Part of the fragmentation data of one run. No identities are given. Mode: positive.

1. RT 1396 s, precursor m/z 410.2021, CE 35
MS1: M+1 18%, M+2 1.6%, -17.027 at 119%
Peak m/z	392.9301
rel. int.	100.0

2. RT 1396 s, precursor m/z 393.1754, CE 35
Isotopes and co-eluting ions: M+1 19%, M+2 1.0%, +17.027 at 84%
Peak m/z	376.8195	359.0102	249.0895	230.9962	147.0548	129.1053
rel. int.	100.0	3.8	31.0	23.6	4.2	5.3

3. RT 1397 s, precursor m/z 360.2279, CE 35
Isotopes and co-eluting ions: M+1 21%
Peak m/z	314.2327	301.2112	284.2181	283.2739	274.3133	273.2281	256.1539	255.2446	232.2375	231.1376	205.1564	189.1601	188.1510	187.1490	185.0977	170.1817	160.1972	159.1365	146.1417	114.1267
rel. int.	3.7	15.3	4.9	4.2	16.1	100.0	15.3	22.4	5.1	45.5	34.8	7.3	80.6	25.6	21.9	3.3	6.2	53.8	5.4	3.6

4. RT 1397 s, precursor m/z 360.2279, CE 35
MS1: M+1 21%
Peak m/z	302.2749	301.1796	284.2780	274.1896	273.1807	257.2699	256.1974	255.2637	232.1939	231.0423	206.1811	205.1851	189.1114	188.1618	186.0669	185.0573	160.1988	159.1332	133.1611	132.1029	131.1290	130.1145
rel. int.	15.1	9.2	6.3	100.0	51.3	7.8	34.0	14.1	35.5	36.1	25.3	26.9	47.0	67.1	14.6	13.0	28.2	43.3	7.5	16.8	6.4	12.4

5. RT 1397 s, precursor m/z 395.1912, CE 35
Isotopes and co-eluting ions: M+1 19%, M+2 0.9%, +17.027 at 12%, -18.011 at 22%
Peak m/z	376.7247	375.7510	248.9962	230.9385	129.0052
rel. int.	100.0	7.6	33.7	22.6	5.4

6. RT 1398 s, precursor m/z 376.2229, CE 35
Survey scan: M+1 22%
Peak m/z	317.2151	221.0993	203.1162	175.1090	157.1272
rel. int.	100.0	9.2	8.2	16.2	5.0

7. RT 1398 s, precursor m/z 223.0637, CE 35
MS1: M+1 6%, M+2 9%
Peak m/z	209.0237	207.0661
rel. int.	10.7	100.0

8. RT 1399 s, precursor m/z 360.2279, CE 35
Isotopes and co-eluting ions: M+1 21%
Peak m/z	301.2485	283.2376	274.2503	273.1572	256.1436	255.1732	232.1483	231.1096	206.0908	205.0869	189.1220	188.1063	187.2286	186.1389	185.0957	170.0969	160.1743	159.1397	146.0532	132.0805	130.1365
rel. int.	9.9	4.3	18.7	100.0	12.9	23.1	4.2	47.1	3.9	38.7	7.6	79.0	30.0	3.9	20.7	4.4	7.6	58.2	6.5	20.8	14.2

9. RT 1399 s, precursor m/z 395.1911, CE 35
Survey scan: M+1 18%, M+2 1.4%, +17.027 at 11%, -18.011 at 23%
Peak m/z	376.7984	376.0229	249.1355	230.9487	129.0630
rel. int.	100.0	15.6	26.1	23.0	4.0

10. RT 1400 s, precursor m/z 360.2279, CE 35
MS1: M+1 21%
Peak m/z	302.2126	301.1930	284.3283	274.2352	273.2574	257.1725	256.1302	255.2402	232.2302	231.1643	206.0876	205.0912	189.1363	188.1011	187.1493	186.1339	185.1737	170.1538	160.1851	159.1005	133.1036	132.0867
rel. int.	17.3	9.2	6.4	100.0	78.1	13.1	30.4	21.2	32.5	43.1	22.8	30.3	53.9	91.3	23.5	14.6	17.9	7.4	32.2	52.3	11.2	18.7

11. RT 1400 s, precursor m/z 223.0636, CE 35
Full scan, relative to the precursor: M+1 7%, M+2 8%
Peak m/z	209.0695	207.0560
rel. int.	10.2	100.0

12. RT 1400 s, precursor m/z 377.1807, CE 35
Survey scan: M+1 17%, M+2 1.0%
Peak m/z	358.9733	335.9223	318.2354	317.1857	299.2575	249.0264	231.1126	221.1716	203.1077	176.1849	175.1314	158.1266	157.1924	129.1351	127.0781
rel. int.	11.2	5.5	42.6	100.0	3.3	28.0	21.0	10.1	8.7	4.3	18.7	3.4	4.7	16.7	5.6

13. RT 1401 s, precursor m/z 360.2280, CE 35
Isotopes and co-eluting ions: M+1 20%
Peak m/z	341.1181	302.1727	301.0628	274.3139	273.1972	256.2550	255.2263	232.2099	231.0732	206.1513	205.0856	189.1569	188.1474	187.1788	185.0850	170.1755	169.0210	160.1756	159.1955	146.1090	132.1030	130.1345
rel. int.	4.6	4.0	18.9	19.1	100.0	15.9	31.4	6.1	65.6	3.9	45.1	8.6	84.7	33.0	24.5	5.8	5.9	9.2	63.7	8.2	28.0	10.0

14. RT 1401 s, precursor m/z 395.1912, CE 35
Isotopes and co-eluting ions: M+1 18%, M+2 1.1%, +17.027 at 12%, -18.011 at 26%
Peak m/z	376.7310	375.7746	248.9947	231.0061	129.1127
rel. int.	100.0	6.8	24.2	17.2	4.1

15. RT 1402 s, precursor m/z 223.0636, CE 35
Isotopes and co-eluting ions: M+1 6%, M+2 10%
Peak m/z	209.0105	207.1091
rel. int.	11.3	100.0

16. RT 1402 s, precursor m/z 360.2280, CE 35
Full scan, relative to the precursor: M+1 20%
Peak m/z	351.8822	343.1607	320.0092	302.3141	285.2231	274.2514	273.2844	257.2136	256.2022	232.1675	231.0724	214.2315	206.1065	205.2060	189.1460	188.1485	187.1718	186.2071	185.1686	159.0547	132.1571	130.0856
rel. int.	7.9	12.0	7.8	23.8	4.8	100.0	34.4	24.2	39.4	37.1	27.3	4.6	30.1	24.0	55.4	64.8	13.2	14.9	14.1	35.5	14.3	8.8

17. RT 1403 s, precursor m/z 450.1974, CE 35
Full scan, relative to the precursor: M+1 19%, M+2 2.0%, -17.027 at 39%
Peak m/z	432.6712	431.8975	431.2526	415.0346	414.1140	406.1159	396.8979	378.9728
rel. int.	73.3	5.2	4.5	100.0	10.9	5.2	19.4	8.1

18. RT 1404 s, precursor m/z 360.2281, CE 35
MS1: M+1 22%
Peak m/z	342.9976	341.2175	314.1719	301.1976	274.2271	273.2269	257.2111	256.2273	255.1506	232.1744	231.0776	226.2101	206.1956	205.1011	189.0915	188.1203	187.2205	185.1533	170.0751	169.1422	159.0973	146.1723
rel. int.	5.2	5.7	6.9	13.3	18.7	100.0	6.3	29.0	39.1	4.8	38.9	5.5	4.8	30.6	8.7	75.6	23.9	15.0	4.6	4.7	56.1	8.6

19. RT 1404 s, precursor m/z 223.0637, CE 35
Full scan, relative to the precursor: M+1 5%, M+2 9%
Peak m/z	208.9881	207.0748
rel. int.	10.4	100.0

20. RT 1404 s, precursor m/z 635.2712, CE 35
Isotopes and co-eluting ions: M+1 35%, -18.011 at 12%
Peak m/z	617.2266	607.3477	589.2318	498.2849	480.3422
rel. int.	100.0	5.8	7.1	4.0	4.2

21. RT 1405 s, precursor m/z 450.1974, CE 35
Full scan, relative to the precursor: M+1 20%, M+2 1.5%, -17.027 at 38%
Peak m/z	432.8376	431.9695	415.1266	414.3659	406.0768	397.0144	395.9886	378.9977	167.2127
rel. int.	83.2	29.2	100.0	40.8	3.7	18.9	3.9	5.8	3.3

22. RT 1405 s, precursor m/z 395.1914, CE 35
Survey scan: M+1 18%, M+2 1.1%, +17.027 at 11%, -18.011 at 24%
Peak m/z	386.3852	378.2791	376.7490	372.3654	363.3260	358.8031	353.7134	248.8928	230.9796	213.1747
rel. int.	4.0	4.8	100.0	4.7	3.0	4.3	3.9	14.0	21.0	6.0

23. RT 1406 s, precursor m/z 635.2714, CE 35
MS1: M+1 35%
Peak m/z	618.2357	617.2971	589.2575	498.1561	480.1826
rel. int.	29.1	100.0	5.3	4.6	4.6

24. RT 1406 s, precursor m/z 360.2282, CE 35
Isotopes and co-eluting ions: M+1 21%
Peak m/z	314.2986	301.2117	273.2122	256.1525	255.1653	238.1687	231.1719	226.1959	213.2087	210.2065	205.2068	200.2312	188.1130	187.1636	185.0229	170.0863	159.1350	146.0964	132.0902	130.1030
rel. int.	6.2	14.2	100.0	33.9	43.0	3.8	19.0	9.1	4.5	3.9	19.9	4.6	67.1	15.6	9.6	4.1	39.6	9.0	15.9	14.6

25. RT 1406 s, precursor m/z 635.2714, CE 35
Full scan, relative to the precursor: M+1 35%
Peak m/z	618.2119	590.3449	499.2423	481.2844
rel. int.	100.0	4.2	3.5	3.9

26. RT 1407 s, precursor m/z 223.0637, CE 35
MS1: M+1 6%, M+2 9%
Peak m/z	209.0401	207.0529
rel. int.	10.3	100.0

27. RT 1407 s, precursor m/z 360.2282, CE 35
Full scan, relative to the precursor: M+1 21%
Peak m/z	315.3208	302.1894	274.2141	273.2271	257.2339	256.1436	255.1075	232.1714	231.1611	227.2554	226.1184	214.1866	206.0918	205.1197	189.0936	188.1142	186.0818	160.1793	159.1245	146.0638	131.0702	130.0965
rel. int.	10.8	14.7	100.0	38.1	41.8	56.4	16.7	8.7	7.9	11.8	6.4	7.0	9.9	13.0	43.3	52.8	6.9	23.4	31.6	5.6	9.6	10.6

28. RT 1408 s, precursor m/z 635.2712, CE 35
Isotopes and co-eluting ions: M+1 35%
Peak m/z	618.2747	617.2214	589.3301	498.1320	480.1735
rel. int.	31.8	100.0	5.1	5.4	5.0

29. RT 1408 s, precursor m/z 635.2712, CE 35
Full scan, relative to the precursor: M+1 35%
Peak m/z	618.2264	590.3292	499.2179	481.3046
rel. int.	100.0	4.1	3.6	3.2

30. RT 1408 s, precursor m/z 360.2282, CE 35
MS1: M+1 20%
Peak m/z	314.2610	301.2086	273.2842	256.2018	255.2471	231.1602	229.2752	227.2005	226.2039	213.2273	210.1766	205.1565	200.1930	188.0989	187.1158	185.1973	170.1710	159.1096	146.1718	132.0558	130.0410	114.0466
rel. int.	14.3	11.7	100.0	40.1	49.9	11.1	7.2	4.6	13.1	5.0	5.3	20.1	4.9	58.3	14.8	6.4	4.1	39.4	8.8	17.4	13.3	4.5

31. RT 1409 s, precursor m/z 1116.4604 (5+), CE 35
Peak m/z	1370.7244	1370.0034	1366.3390	1362.9933	1361.8612	1358.8549	1357.5743	1354.6605	1353.7611	1350.1244	1338.0531	1332.9504	1331.9460	1329.5167	1324.7194	1321.7130	1315.0662	1280.0758	1103.2483	1098.8806	1087.4163	1082.3755
rel. int.	32.3	53.8	57.5	24.4	25.0	20.9	42.2	100.0	87.4	27.2	19.5	33.7	26.5	30.8	18.7	29.5	18.6	20.5	17.6	18.1	20.6	70.3

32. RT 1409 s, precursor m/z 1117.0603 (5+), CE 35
Peak m/z	1371.3143	1370.5494	1367.8085	1366.8927	1365.8986	1362.6017	1359.4510	1358.5248	1355.6852	1354.7939	1353.7804	1350.6508	1349.6278	1334.1943	1332.6320	1329.9426	1325.9922	1280.9797	1098.8643	1096.5992	1083.6273	1082.6637
rel. int.	19.3	43.0	14.6	38.1	14.2	16.3	15.1	31.0	14.1	100.0	24.9	19.7	18.3	18.2	22.2	26.9	15.4	17.5	19.8	12.9	15.1	29.6

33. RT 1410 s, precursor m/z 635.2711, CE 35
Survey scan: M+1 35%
Peak m/z	618.2565	617.2107	589.3509	498.2052	480.2192	468.1934
rel. int.	34.7	100.0	4.5	5.8	5.7	3.1

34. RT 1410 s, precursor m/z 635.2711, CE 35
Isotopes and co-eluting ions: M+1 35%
Peak m/z	618.2239	590.3710	499.2524	481.2206
rel. int.	100.0	4.3	3.8	3.6

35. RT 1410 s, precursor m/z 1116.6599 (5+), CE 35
Peak m/z	1370.7766	1370.0422	1367.3378	1366.4987	1363.0885	1358.3696	1354.4481	1353.7775	1350.1224	1349.2754	1337.7775	1334.1947	1333.2281	1332.1144	1329.7047	1328.8999	1326.4943	1325.4760	1280.5333	1098.4482	1083.3635	1082.5168
rel. int.	37.1	22.5	14.8	30.6	21.2	20.8	100.0	15.5	23.1	13.8	20.4	22.2	28.0	21.1	25.6	17.7	13.8	16.0	18.2	19.6	15.6	40.2

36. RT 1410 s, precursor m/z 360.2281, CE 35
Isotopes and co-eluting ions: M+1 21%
Peak m/z	314.2227	301.2644	273.1810	256.1904	255.1636	231.0916	229.2072	226.2077	213.1611	210.1836	205.1462	200.1383	188.1458	187.2303	185.1318	168.1875	159.0546	146.0965	144.1452	132.1541	130.1337	114.1200
rel. int.	14.3	10.5	100.0	44.1	47.9	11.5	8.5	9.8	8.8	5.5	20.2	5.9	63.9	19.0	8.8	3.2	39.0	9.3	4.1	18.8	17.2	4.9

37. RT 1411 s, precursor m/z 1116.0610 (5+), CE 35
Peak m/z	1369.9928	1369.1207	1366.5065	1365.5731	1358.4196	1357.6512	1354.3143	1353.6525	1352.8733	1348.8627	1337.0317	1336.1998	1333.1620	1331.6809	1329.3832	1328.6615	1324.9552	1280.4973	1097.8037	1096.2556	1082.4020	1081.3926
rel. int.	57.8	24.7	60.7	41.0	37.5	36.3	66.8	100.0	53.4	29.1	24.1	26.6	34.7	38.6	25.9	40.8	26.8	49.2	27.4	26.1	66.5	28.2

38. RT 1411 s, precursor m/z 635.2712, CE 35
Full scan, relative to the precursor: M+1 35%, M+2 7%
Peak m/z	618.2639	617.2966	589.3163	498.1819	480.2402
rel. int.	32.4	100.0	4.5	5.7	4.0

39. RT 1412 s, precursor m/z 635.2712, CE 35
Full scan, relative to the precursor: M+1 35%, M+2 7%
Peak m/z	618.2543	590.4675	499.3140	481.2444
rel. int.	100.0	4.8	3.8	3.7

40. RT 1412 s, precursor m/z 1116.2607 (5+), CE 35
Peak m/z	1372.5753	1371.3038	1370.3887	1369.5760	1366.6571	1365.7384	1358.6569	1354.2355	1353.3698	1349.7064	1333.0769	1332.1676	1329.9725	1329.1353	1325.4465	1314.6367	1280.1335	1097.8936	1096.5342	1087.3612	1082.7534	1081.9656
rel. int.	30.1	23.0	36.7	45.0	59.3	31.4	27.1	100.0	71.3	30.2	41.3	36.4	26.3	24.3	26.3	22.1	28.7	24.9	29.2	25.0	22.6	47.4

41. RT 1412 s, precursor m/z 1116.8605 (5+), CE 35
Peak m/z	1371.0101	1370.1150	1367.4652	1366.6351	1359.0812	1358.1788	1355.0331	1354.3573	1353.5001	1350.7012	1349.9713	1333.6130	1332.4912	1329.8361	1328.9041	1326.4749	1322.0588	1096.3944	1093.0208	1087.8215	1083.9139	1082.8538
rel. int.	44.7	59.9	39.0	94.2	38.6	32.5	73.8	100.0	36.6	30.0	41.3	66.0	24.4	28.3	33.2	30.7	25.3	27.4	25.7	23.1	25.0	56.6

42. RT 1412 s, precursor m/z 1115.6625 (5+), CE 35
Peak m/z	1372.3704	1369.7609	1366.2803	1365.3542	1362.1609	1357.6718	1356.7963	1353.8859	1353.1155	1352.2020	1348.8998	1336.6185	1332.7356	1331.9341	1328.9602	1328.2264	1325.0376	1314.1085	1280.1270	1098.0262	1082.2943	1081.3726
rel. int.	32.2	67.3	40.2	45.3	30.9	31.9	26.1	100.0	78.0	35.0	23.9	44.2	39.8	59.5	37.5	40.9	25.6	27.8	41.8	29.4	44.4	33.6

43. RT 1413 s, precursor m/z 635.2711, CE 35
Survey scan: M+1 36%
Peak m/z	618.2442	617.2384	589.2887	498.1853	480.1988
rel. int.	30.7	100.0	5.4	5.2	5.1

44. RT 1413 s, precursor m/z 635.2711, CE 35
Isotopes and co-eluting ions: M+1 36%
Peak m/z	618.2856	617.6082	590.3268	499.2872	481.3368
rel. int.	100.0	17.6	5.5	3.6	4.4

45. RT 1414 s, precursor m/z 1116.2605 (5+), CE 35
Peak m/z	1370.3086	1369.3241	1366.9847	1366.3307	1365.3062	1358.3690	1355.1862	1354.3539	1353.4987	1352.7532	1349.8453	1348.6663	1332.9125	1329.9838	1328.9933	1325.7655	1280.8391	1279.8472	1093.0051	1089.6614	1082.6353	1081.9474
rel. int.	37.4	43.3	20.2	47.4	24.6	39.3	19.1	100.0	59.2	27.5	39.7	20.5	38.8	17.8	28.5	20.3	25.8	18.0	18.8	18.5	30.3	23.8

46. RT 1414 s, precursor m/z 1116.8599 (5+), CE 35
Peak m/z	1371.0995	1370.2224	1367.0204	1366.2507	1362.5833	1358.9658	1358.1217	1354.9186	1354.1317	1353.3177	1350.2562	1338.2047	1336.3785	1333.8445	1332.2665	1330.1403	1329.3660	1281.0364	1093.3876	1087.3999	1082.9287	1082.1824
rel. int.	35.6	65.7	43.6	35.7	32.0	50.1	43.4	100.0	98.3	28.1	43.8	24.4	22.8	48.4	24.9	25.0	31.3	48.2	32.3	25.3	76.1	26.6

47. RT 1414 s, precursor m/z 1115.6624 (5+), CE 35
Peak m/z	1369.7242	1368.7449	1365.6545	1364.5876	1360.9738	1358.0197	1357.0555	1353.4720	1352.4481	1349.3119	1348.3943	1337.2189	1332.2797	1331.2362	1329.1122	1328.0382	1324.8041	1279.8420	1102.5720	1101.2107	1082.2236	1081.3855
rel. int.	29.3	20.6	56.4	16.2	19.2	22.7	26.4	100.0	32.5	22.0	18.1	17.3	24.2	19.9	27.3	29.4	16.0	39.3	16.6	16.8	31.9	31.4

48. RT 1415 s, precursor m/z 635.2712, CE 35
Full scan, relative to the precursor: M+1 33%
Peak m/z	618.2499	617.2212	607.2213	590.2924	589.2801	498.1992	480.2090
rel. int.	31.3	100.0	4.9	3.1	8.3	5.4	4.0

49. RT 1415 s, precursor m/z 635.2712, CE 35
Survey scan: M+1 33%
Peak m/z	618.1760	608.2760	590.3387	499.2082	481.3224
rel. int.	100.0	4.6	8.3	3.7	3.6

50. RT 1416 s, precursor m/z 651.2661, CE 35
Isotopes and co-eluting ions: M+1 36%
Peak m/z	633.2057	605.3062	514.2344	414.1897
rel. int.	100.0	8.1	3.3	4.5

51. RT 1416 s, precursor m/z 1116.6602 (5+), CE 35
Peak m/z	1372.5688	1370.8298	1369.9838	1367.2402	1366.3055	1362.2031	1358.7269	1357.8820	1354.5751	1353.6208	1349.6055	1341.0856	1337.8647	1333.8099	1332.9115	1332.0215	1329.1743	1322.3896	1280.5493	1096.1331	1083.0884	1082.3726
rel. int.	15.9	34.5	28.6	39.1	51.2	24.8	39.7	17.8	100.0	33.3	17.2	16.3	26.4	23.7	25.2	21.9	36.2	17.1	19.5	15.4	33.5	38.7

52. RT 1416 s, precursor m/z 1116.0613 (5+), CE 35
Peak m/z	1369.9576	1368.9193	1366.5790	1365.6812	1362.0245	1358.2120	1357.4684	1354.4778	1353.8058	1353.0731	1337.1981	1335.5022	1333.5568	1332.4683	1328.6661	1325.2045	1321.7150	1280.5948	1093.0935	1086.7727	1082.4819	1081.7932
rel. int.	48.6	18.8	43.1	34.0	27.6	40.4	24.8	39.7	100.0	47.2	30.1	19.7	23.6	25.4	40.2	23.9	18.8	25.5	26.9	23.2	35.1	27.5

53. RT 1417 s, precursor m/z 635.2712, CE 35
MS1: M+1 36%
Peak m/z	618.2339	617.2402	607.2214	590.3285	589.2980	498.1257	480.2340	472.2831
rel. int.	27.3	100.0	9.0	5.0	10.7	3.9	3.5	4.4

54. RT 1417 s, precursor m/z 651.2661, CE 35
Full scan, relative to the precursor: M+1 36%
Peak m/z	633.1822	605.2852	414.1935
rel. int.	100.0	8.3	4.1

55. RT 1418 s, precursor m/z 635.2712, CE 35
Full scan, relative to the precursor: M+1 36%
Peak m/z	618.3305	617.4375	608.3177	607.3974	590.3033	589.3873	499.2095	481.2544	473.2086	472.3090
rel. int.	100.0	19.7	14.1	4.0	17.9	3.1	3.9	3.3	4.9	3.3

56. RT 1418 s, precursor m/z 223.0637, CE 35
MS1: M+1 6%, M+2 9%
Peak m/z	209.1187	207.0455
rel. int.	10.5	100.0

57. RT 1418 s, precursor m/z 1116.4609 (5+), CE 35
Peak m/z	1370.7159	1369.9825	1367.1361	1366.3900	1365.6034	1358.4338	1354.5431	1353.6346	1350.3162	1349.3146	1347.2594	1337.6248	1336.0323	1333.6390	1332.5798	1329.9060	1329.2025	1325.3363	1314.4023	1280.0828	1082.6410	1081.9814
rel. int.	29.3	49.2	28.5	26.9	31.6	32.6	100.0	68.8	19.9	20.2	16.0	20.8	16.2	39.4	28.8	19.1	26.2	23.5	18.0	21.7	42.9	25.1

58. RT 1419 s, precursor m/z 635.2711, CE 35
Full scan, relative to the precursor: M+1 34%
Peak m/z	618.2406	617.2220	608.2931	607.1937	590.3665	589.2388	498.1577	472.2427
rel. int.	23.5	100.0	4.5	13.5	5.1	12.3	4.2	5.3

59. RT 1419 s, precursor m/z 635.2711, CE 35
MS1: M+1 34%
Peak m/z	618.1642	608.2159	590.2978	589.4682	499.3166	481.2932	473.2310	472.3487
rel. int.	100.0	18.1	17.3	3.8	3.7	3.4	5.4	3.3

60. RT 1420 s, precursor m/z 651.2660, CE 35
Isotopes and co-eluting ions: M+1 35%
Peak m/z	633.2200	605.3133	514.2472	414.2426
rel. int.	100.0	8.4	5.5	6.0

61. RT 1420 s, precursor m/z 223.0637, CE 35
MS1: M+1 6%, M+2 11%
Peak m/z	209.0115	207.1018
rel. int.	11.0	100.0

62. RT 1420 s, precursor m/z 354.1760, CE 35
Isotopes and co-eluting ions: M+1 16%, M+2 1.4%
Peak m/z	344.6520	330.7620	318.9318	318.2851	301.0272	249.0821	231.0421	127.0454	105.0259
rel. int.	6.0	8.8	100.0	20.2	27.2	16.2	39.8	5.0	3.6

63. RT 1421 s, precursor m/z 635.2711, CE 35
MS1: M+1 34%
Peak m/z	618.2326	617.2186	608.3090	607.1613	590.3436	589.2075	498.1284	472.2374	454.2484
rel. int.	21.3	100.0	6.0	17.1	6.4	15.8	3.6	7.4	3.7

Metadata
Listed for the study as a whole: Physcomitrium patens, blank sample
Instrument: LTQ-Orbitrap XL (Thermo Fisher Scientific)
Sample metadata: organism: Physcomitrium patens; strain: Gransden; treatment: 34S treatment; tissue: gametophore
Data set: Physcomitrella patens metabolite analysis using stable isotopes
